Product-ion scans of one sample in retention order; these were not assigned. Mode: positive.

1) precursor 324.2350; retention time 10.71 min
dominant: 109.0996 149.1351 183.0986 237.0614 242.0573 280.2171
major: 54.9428 82.0706 112.1240 123.1227 137.1312 152.1172 159.1113 164.1135 165.0564 174.0858 185.0772 185.8833 225.1199 236.1385 265.1790 273.1509 274.1765 293.1356 293.1500 307.1041 309.1562 324.2330

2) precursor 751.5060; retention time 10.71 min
dominant: 160.0761
major: 287.1866 380.6574 464.4337 552.2545 607.2880 673.0200
minor: 234.0931 235.0797 285.1363 297.1769 316.1755 341.1965 348.1634 353.0686 425.1545 465.7700 471.1829 477.1739 510.1060 609.0970 625.9164 667.9773 668.3351 684.3488 715.4814 722.2424 722.3772

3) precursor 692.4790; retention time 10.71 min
dominant: 133.0838 605.3983 675.4626
major: 83.0408 87.0445 144.0489 163.1164 211.1246 250.1159 265.1558 309.1940 322.0719 359.1175 372.9476 384.1548 403.1062 474.9608 490.2080 500.1857 503.2234 545.1035 546.2202 605.3742 647.2252 674.2784 674.4451 676.4655 692.4828

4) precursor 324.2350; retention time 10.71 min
dominant: 198.0562 212.1441 224.1432 279.1298 324.2324
major: 95.0855 97.0709 98.9879 119.0568 137.1288 153.0895 165.0188 166.0760 191.1772 193.0536 197.0387 212.1096 212.2573 225.0693 226.0402 226.1130 250.0892 265.1062 266.1661 267.0052 279.1621 281.2145 284.2460

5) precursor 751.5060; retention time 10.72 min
dominant: 160.0809 598.7182 690.3160
major: 117.0550 133.0818 238.1192 248.1900 255.1810 372.2081 449.1786 467.3740 475.2130 479.2453 500.6883 527.2134 541.8259 552.2872 554.2664 560.2272 594.2225 606.2579 619.7628 638.2878 669.3475 695.4189 722.3312 730.3383 734.4554

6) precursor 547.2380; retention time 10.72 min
dominant: 130.0675 160.0763
major: 386.1776
minor: 117.0562 128.0480 128.0567 135.0793 145.0522 145.0599 161.0759 241.1277 243.0954 354.1676 384.1625 385.1777 386.1928 387.1697 387.1874 515.2244
trace: 129.0575 245.1060 275.1214 385.1577 422.2494 432.3207 489.2887 515.2991 529.0898

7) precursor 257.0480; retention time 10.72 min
dominant: 145.1045 211.0527 230.0965 243.1079
major: 67.0591 91.0570 92.0639 95.0831 105.0719 133.1028 135.1152 147.1215 159.1149 160.0667 183.0617 195.0575 201.1679 214.1550 217.0870 229.0833 239.0698 255.0919
minor: 147.1118 155.0910 188.1510 194.0839 205.0148 214.0199

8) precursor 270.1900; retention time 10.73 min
dominant: 171.0995 171.1054 184.1208 185.1212 241.0959 270.1886
major: 98.9813 129.0665 130.0638 145.1037 159.0628 169.0853 170.1051 172.1279 202.0232 210.1319 226.0809 227.1755 229.0759 240.0929 243.0529 243.0946 253.1310 255.0963 259.7152
minor: 77.0331 82.0783 149.0599

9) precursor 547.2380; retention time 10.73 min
dominant: 160.0752
major: 130.0627 130.0723
minor: 117.0551 135.0815 145.0521 161.0838 241.1260 243.0963 384.1685 385.1649 386.1692 386.1844 387.1748
trace: 128.0471 129.0551 146.0605 161.0740 244.0972 245.1090 247.1110 354.1572 356.1639 369.1656 382.1379 412.1420 515.2416 516.2397

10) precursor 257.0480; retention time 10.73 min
dominant: 119.0844 155.0568 173.1381 243.1078 255.0887
major: 88.0682 105.0720 107.0833 115.0603 130.0645 133.1134 134.1110 135.1228 144.1420 145.1013 147.1240 149.1344 157.1037 159.1148 160.0645 175.0880 192.0713 211.0491 213.0770 216.1917 229.0877 229.1032 230.0942

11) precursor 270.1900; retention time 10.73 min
dominant: 171.1060 227.1769
major: 130.0711 143.0844 157.1032 158.1020 172.1119 173.1381 182.0944 184.1169 185.1212 186.1257 188.0833 194.0965 198.1414 213.1485 213.1567 227.0768 228.0985 228.1851 230.1555 254.1908 256.1760
minor: 117.0667 132.0823 155.0543 228.0811 228.1739

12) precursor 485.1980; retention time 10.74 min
dominant: 130.0679 135.0807 245.1066 257.1052 354.1521 356.1695
major: 236.1182 241.1265 245.1213 255.1839 256.2606 257.3204 303.1802 351.1544 354.1373 354.1705 355.1570 357.1758 368.1634 368.1821 369.1731 371.1678 470.1926
minor: 103.0551 131.0665 246.1151 264.2181 355.1473

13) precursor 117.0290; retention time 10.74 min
dominant: 89.0378 90.0466
major: 89.0447
minor: 63.0265 76.0217 77.0356 91.0479 115.0579
trace: 51.0236 61.0074 91.0359

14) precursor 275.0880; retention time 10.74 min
dominant: 243.0897
major: 244.0998
minor: 161.1104 179.1159 217.0912 218.0982 231.1004 232.1111 245.1120 247.0894 260.1340 261.1458
trace: 65.0361 117.0601 119.0898 121.0411 124.0739 154.0677 157.9861 190.0816 206.1030 214.0153 217.0659 232.0959 246.1310 259.0488 259.0814 260.1515

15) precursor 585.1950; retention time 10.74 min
dominant: 133.0872 153.0935 186.1130 279.0729 284.0790 288.2097 306.1384 314.0862 315.0963 347.2850 555.1967
major: 73.0653 170.0222 248.1492 251.0720 259.1362 311.1293 336.1259 349.1637 371.2315 386.1588 399.0829 438.1690 464.7902 527.3287 544.2126 554.1578 556.1940

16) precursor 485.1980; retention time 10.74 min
dominant: 130.0625 135.0817 245.1195 257.1112 356.1605 368.1671
major: 80.9470 130.0695 245.1071 258.1131 354.1382
minor: 136.0840 235.1030 249.1040 264.1191 270.1181 271.9957 317.1270 338.1234 348.1252 355.1519 357.1642 363.1794 369.2462 381.8335 404.2028 427.2573 447.2479

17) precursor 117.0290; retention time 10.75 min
dominant: 89.0395 90.0462
minor: 58.0649 58.0689 91.0482 91.0533
trace: 51.0238 77.0373 115.0519

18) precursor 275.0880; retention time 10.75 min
dominant: 243.0916
major: 232.1087 244.1010
minor: 132.0936 136.0831 206.0956 219.0980 242.0815 245.1070 247.1466 249.0857 259.0913 260.0893
trace: 109.1037 132.9756 133.0964 143.0847 164.1006 165.0534 166.0647 217.0909 217.1041 233.0964 257.1165 260.0994 260.1308 260.1467 261.1630

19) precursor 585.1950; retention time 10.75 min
dominant: 213.1679 284.1117
major: 160.0881 161.1142 177.0948 228.2074 231.0446 234.1326 243.1012 252.0979 268.1372 275.1546 279.0834 295.1848 314.0855 337.1521 384.1314 385.1425 389.2091 398.2472 407.2447 426.1122 437.1562 460.1926 503.3486 535.4974 554.2364 555.1785

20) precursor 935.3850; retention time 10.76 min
dominant: 935.3794
trace: 160.0875 354.1046 367.1426 380.1785 454.1790 521.2030 558.8422 577.0266 652.2164 653.2690 657.8305 662.2513 690.2437 711.2992 733.6652 763.3213 815.5837 849.8512 851.0817 870.0770 877.3594 885.3775 902.9464 904.3348 905.6718 918.5518 921.1921

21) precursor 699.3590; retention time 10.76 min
dominant: 361.1681 472.2379 596.2213 606.1954
major: 117.0580 160.0727 273.1138 273.1407 285.1292 331.1108 373.1291 391.1629 423.2521 425.7292 463.2223 511.2061 528.2776 529.2386 534.1578 564.3886 584.9301 624.2493 636.4957 638.2711 659.2192 660.2050 683.8189 691.9161

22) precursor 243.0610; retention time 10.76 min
dominant: 114.9515 200.1394 216.0708 217.0935
major: 69.0665 83.0620 105.0339 108.0748 111.0138 123.0217 129.0717 130.0684 131.0768 139.0969 143.0881 145.0741 146.1044 153.1080 156.0856 161.1098 161.1176 161.9914 165.0622 176.1085 182.0708 197.1273 203.0771 216.0873

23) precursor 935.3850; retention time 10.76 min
dominant: 935.3819
trace: 85.1048 105.8628 160.0737 281.1001 365.1532 453.1883 563.7295 578.1198 610.5236 618.2391 626.0528 637.3800 667.3173 702.2632 733.3809 784.4073 787.4277 839.5505 843.3675 846.3394 849.3600 849.3934 872.4402 875.8751 890.4820 904.3473 905.3734

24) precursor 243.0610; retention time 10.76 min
dominant: 145.0945 146.1035 216.0831
major: 91.0555 105.0496 105.0689 108.9941 115.0295 120.0542 130.0778 138.1095 143.9812 146.0982 151.0089 156.0029 158.0729 159.0906 161.9680 168.0909 180.9774 189.0631 200.0880 202.0739 212.1426 215.0946 217.0790

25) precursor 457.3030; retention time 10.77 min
dominant: 457.3088
major: 71.0907 105.0704 109.1092 135.0404 271.1772
minor: 67.0530 85.1077 91.0572 121.1039 133.1004 135.1175 153.0538 155.0883 160.0769 163.0797 247.0846 248.1217 259.1393 267.1456 271.1359 275.1027 275.1207 296.1263 327.2421 343.2109 380.8514 411.1734

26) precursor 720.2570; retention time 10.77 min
dominant: 529.1730 560.1895
major: 160.0787 461.1474 530.1701 559.1873 561.2051
minor: 145.0513 174.0254 315.1642 414.1202 429.1116 430.1239 431.1336 431.1509 432.1402 461.2658 475.2495 487.1628 488.1679 528.1731 530.2059 531.1777 558.2399 561.2712 597.2551 627.2388 628.2567

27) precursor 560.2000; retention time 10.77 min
dominant: 519.3065
major: 497.1701 498.1917 520.3116
minor: 499.1980 520.2977
trace: 144.0720 272.1139 368.1128 381.1221 381.1332 382.1335 389.2467 401.1613 414.1588 430.1367 438.1655 443.1046 458.3152 481.2267 498.3440 529.1898 529.2123 530.2163 535.3172

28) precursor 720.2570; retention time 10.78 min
dominant: 529.1741 560.1929
major: 530.1756 560.1673 720.2631
minor: 160.0756 357.6568 429.1107 431.1302 461.1454 487.1576 529.2031 530.1987 559.1672 559.1916 561.1867 591.2508 627.2488 656.9192 698.9780
trace: 116.0764 160.0846 301.1458 361.0160 371.1093 429.1000 435.2755 629.2658

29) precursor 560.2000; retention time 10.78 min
dominant: 519.3089
major: 520.3179
minor: 381.1317 382.1342 484.0951 497.1739 498.1869
trace: 130.0716 159.0371 160.0785 280.0968 334.3430 371.1348 405.2503 408.0748 410.2310 449.1531 450.8240 485.1994 491.5854 497.3731 498.3449 499.1873 499.2100 519.2414 520.2791 543.3557

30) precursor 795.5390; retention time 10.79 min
dominant: 795.5449
minor: 145.0516 372.1536 404.2286 443.3765 703.2494 713.8469 734.2545 768.4605
trace: 215.1341 279.2379 299.1107 391.0602 451.2189 479.2118 494.1315 505.1976 546.2421 579.1805 584.1825 603.3199 604.2576 635.2456 636.1682 713.1545 732.3170 735.3524 786.0278

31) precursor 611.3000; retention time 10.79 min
dominant: 160.0847 580.2728
major: 105.0777 111.0783 117.0690 142.1250 191.1716 201.0897 211.2115 257.1018 305.1914 314.1573 379.9882 420.2091 420.2361 425.2080 429.1206 446.2280 456.9583 457.2371 490.0295 495.2133 516.2238 534.6660 537.7681 547.3345 581.1863 593.3594

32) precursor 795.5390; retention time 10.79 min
dominant: 795.5397
major: 160.0751
minor: 369.1051 654.2913 669.3102 719.8934
trace: 112.0870 157.1241 165.1203 247.2096 250.1152 354.9337 416.1610 476.1573 491.1790 516.4750 521.2155 527.7579 570.6415 594.1683 594.8213 703.9048 727.4170 733.2126 766.1176 768.4838 786.8670 787.4580

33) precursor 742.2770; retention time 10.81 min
dominant: 551.1923 582.2078
major: 160.0884 552.1900 583.2056
minor: 124.9208 160.0773 247.1437 249.2961 288.1316 413.0613 419.0940 436.1548 484.1714 534.1978 550.1577 557.2928 558.2421 561.3588 581.2032 581.2202 582.2871 601.2314 680.2481 680.4103 711.3359 715.8950 742.2746

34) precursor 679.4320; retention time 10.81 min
dominant: 679.4351
major: 291.0872 353.1685 365.1222 375.0843 385.2577 482.2456 596.2659 598.3237 615.4692 662.3377
minor: 128.0428 254.2836 279.1606 320.1813 326.1331 351.2567 398.1350 401.1529 439.0955 501.1942 519.2054 576.2018 593.1483 599.8944 609.2100 648.2392 649.3336

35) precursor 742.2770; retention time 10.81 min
dominant: 551.1858 551.2037 552.1901 582.2126
major: 583.2139
minor: 223.1029 260.0873 263.1774 296.0251 339.2364 377.2123 385.1787 410.2019 429.1608 437.1648 482.2968 483.1168 509.0590 517.2027 542.0250 552.6115 580.2922 581.1855 581.2155 596.6016 627.6379 696.4003 712.2712

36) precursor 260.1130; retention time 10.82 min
dominant: 245.1207
minor: 110.0986 136.9263 173.0897 176.1522 178.9603 206.1142 230.1063 231.1004 231.1117 232.0965 244.1107 246.1193
trace: 56.9628 107.0868 120.0848 121.1013 147.1201 148.1237 150.9814 161.1128 161.1239 175.1375 178.0675 203.0683 205.1917 231.0766 232.1146

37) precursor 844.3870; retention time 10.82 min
dominant: 844.3920
major: 684.3121
minor: 133.0925 137.1353 175.1487 186.1174 223.1823 251.1458 259.1747 319.1508 375.2011 423.1388 466.3891 539.2448 571.1652 592.2906 622.4753 624.3540 653.3224 654.2974 684.3488 685.3163 686.8130 719.2529 753.2618 808.3620 814.4191 822.3654

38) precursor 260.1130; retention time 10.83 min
dominant: 245.1195
major: 231.1041
minor: 105.0672 178.9715 204.0823 230.0951 231.0951 232.1065 233.0869 243.1039 244.1178 246.1162 246.1284
trace: 96.0866 106.0800 119.0869 120.0920 135.1165 159.0803 164.1355 178.9589 201.0465 201.0819 219.0812 220.0241 231.1193 242.0639 244.2024

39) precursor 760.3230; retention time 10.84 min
dominant: 139.1115 160.0783 429.1270 461.1459 600.2618
major: 161.0824 181.0592 429.1088 431.1213 460.1359 460.1535 462.1357 462.1656 463.1436 463.1608 600.2065 600.2343 600.2838 601.2081 601.2580 612.1255 619.2504 730.2920 731.2729 743.5526
minor: 117.0991 429.1478 698.3031

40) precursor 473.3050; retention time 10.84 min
dominant: 473.3106
major: 181.1245 255.0847 455.2667 456.3318
minor: 160.0775 179.0168 200.1391 204.9958 210.0979 237.9687 239.1401 247.1432 256.0992 257.1131 299.1536 326.2153 331.2760 364.0918 373.2749 381.1601 393.2589 421.7659 428.1722 428.2320 437.3105 439.2880 443.2153

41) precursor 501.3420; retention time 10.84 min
dominant: 379.1638
major: 385.1819 501.3351
minor: 119.0890 198.0542 201.0962 235.1314 300.1629 302.1844 331.1363 340.8935 380.1754 390.2091 397.1743 419.2068 420.1999 446.3036 461.2417
trace: 107.9672 203.1927 206.0505 329.6619 354.0720 379.6659 442.2081 479.0972 485.2767 492.9865

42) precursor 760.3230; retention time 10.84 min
dominant: 160.0773 600.2433 760.3320
major: 139.1112 429.1145 461.1665 462.1393 462.1575 600.2641 601.2215 601.2590
minor: 99.0887 104.1074 161.0776 396.1824 429.1363 430.1444 431.1262 445.1471 455.1902 460.1209 460.1492 461.1420 503.0963 593.4866 620.2163 695.1091 710.3805

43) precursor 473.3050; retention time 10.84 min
dominant: 121.0343 231.1057 279.2784 315.1579 351.1857 384.1443 386.2977 415.2932 427.1516 432.2087
major: 112.0808 171.0097 181.1077 190.0643 218.0973 312.1221 348.1374 353.0240 363.2293 385.7496 397.2130 399.1403 401.2437 424.0939 428.1900 437.2823 442.2582 444.1613

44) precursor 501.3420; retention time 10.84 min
dominant: 379.1620
major: 256.2354 501.3470
minor: 105.0689 131.0730 147.0861 149.1341 241.1417 252.0845 271.1051 277.1726 335.3389 338.1399 338.7893 357.1019 363.2006 385.1821 385.1972 395.2255 401.1606 403.1497 413.1951 419.1603 422.1892 443.3429 461.1740 467.3016 474.1303

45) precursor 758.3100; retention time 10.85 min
dominant: 461.1411
major: 429.1117 429.1285 758.3137
minor: 160.0800 160.0894 312.0531 430.1312 460.1369 460.1537 462.1388 462.1594 463.1526 598.2164 598.2510 598.2746 599.2428 599.2664 600.2707
trace: 160.0716 161.0863 343.1669 430.1143 431.1419 510.1975 555.3413 568.2269 723.3704

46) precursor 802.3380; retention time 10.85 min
dominant: 642.2523 642.2756 643.2748
major: 160.0746 298.1724 429.1135 432.1479 462.1379 462.1600 611.2172 622.3403 643.2502 657.7436 662.6711 703.9325 717.9639 799.9974 802.3394
minor: 130.1013 133.0892 176.0260 223.1571 354.1825 402.1721 556.3383 612.3619 658.3658 680.3434

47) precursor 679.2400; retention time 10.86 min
dominant: 586.1981 587.2057
major: 281.1048 299.0877 311.1260 457.1474 555.1712 588.2200 617.2141 618.2175
minor: 281.1186 282.1082 299.0744 361.1316 392.2186 426.1302 427.1297 428.1128 428.1371 429.1341 456.1508 458.1567 556.1797 557.2033 585.2069 588.2010 649.2361 651.3532

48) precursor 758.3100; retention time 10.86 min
dominant: 461.1454
major: 462.1385 598.2460
minor: 160.0748 160.0853 301.1201 402.1547 429.1204 430.1358 462.1591 599.2364 758.3077
trace: 102.0973 123.0789 161.0749 210.0731 432.1611 445.1938 460.1427 584.2957 599.2605 612.2982 727.3094

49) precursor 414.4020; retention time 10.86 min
dominant: 396.4228
major: 366.4171 397.4240
minor: 79.0536 105.0689 109.1053 123.1151 134.0749 155.9765 186.1275 194.0993 204.0788 215.0996 233.0905 252.2371 283.0925 290.0166 305.2219 316.0834 321.1577 361.1593 366.3918 366.4019 367.4101 373.1978 378.4104 379.3188 385.1571

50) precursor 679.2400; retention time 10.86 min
dominant: 586.1951 587.2177 617.2186
major: 281.1027 311.1158 426.1177 426.1311 427.1277 428.1368 458.1533 555.1851 556.1942 557.1993 587.1931 588.2020 618.2103 648.2404
minor: 282.1173 299.0756 299.0905 300.1013 329.0882 457.1397 458.1344 481.2326 520.1437 588.2316 649.2589

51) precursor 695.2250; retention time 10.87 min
dominant: 602.1844 603.1768 633.1985
major: 218.0471 327.0949 346.0949 359.0986 571.1507 603.2073 634.2054
minor: 70.0695 269.1116 301.1503 315.0650 345.0593 385.1757 386.1641 401.1557 408.1509 461.1305 504.1175 572.1521 573.1618 573.1906 602.2197 604.1829 664.2288 664.2740

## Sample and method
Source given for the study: cover crops
Preparation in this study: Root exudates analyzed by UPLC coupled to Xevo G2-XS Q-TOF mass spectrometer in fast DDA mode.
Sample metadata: material: root exudate
Dataset: CoverCrop RootExudates LCMS/MS DDA
